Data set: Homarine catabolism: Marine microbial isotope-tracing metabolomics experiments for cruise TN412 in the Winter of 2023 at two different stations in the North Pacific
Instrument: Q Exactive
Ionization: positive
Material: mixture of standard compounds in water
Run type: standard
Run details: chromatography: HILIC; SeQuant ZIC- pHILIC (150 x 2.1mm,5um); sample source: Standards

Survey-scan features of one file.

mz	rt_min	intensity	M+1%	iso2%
85.077	23.77	2.1e5	-	-
83.038	23.77	1.3e5	-	-
133.967	23.77	6.0e4	-	-
88.076	23.78	2.8e5	-	-
247.983	23.78	4.2e4	-	-
159.016	23.80	1.8e5	-	-
94.546	23.80	1.2e5	-	-
109.065	23.80	3.2e4	-	-
120.024	23.81	8.7e4	-	-
119.036	23.83	9.6e4	-	-
75.056	23.84	3.1e5	-	-
94.547	23.84	6.8e4	-	-
88.024	23.84	6.5e4	-	-
145.934	23.84	3.4e4	-	-
334.090	23.84	3.0e4	-	-
77.039	23.86	1.6e5	-	-
136.997	23.86	7.9e4	-	-
70.013	23.86	4.4e4	-	-
80.035	23.87	4.0e4	-	-
177.026	23.87	3.7e4	-	-
305.962	23.87	3.3e4	-	-
72.045	23.90	4.7e4	-	-
98.978	23.92	4.6e4	-	-
144.113	23.92	3.2e4	-	-
105.045	23.94	5.9e4	-	-
203.007	23.94	3.1e4	-	-
92.043	23.94	3.0e4	-	-
202.005	23.95	3.6e4	-	-
116.989	23.97	1.9e5	-	-
120.033	23.98	1.1e5	-	-
88.024	23.98	6.3e4	-	-
124.025	23.98	5.1e4	-	-
127.075	23.98	4.1e4	-	-
96.081	23.98	3.1e4	-	-
90.092	24.00	1.7e5	-	-
72.081	24.03	1.3e5	-	-
127.075	24.03	4.0e4	-	-
60.056	24.03	3.2e4	-	-
149.082	24.04	3.3e4	-	-
116.989	24.06	1.6e5	-	-
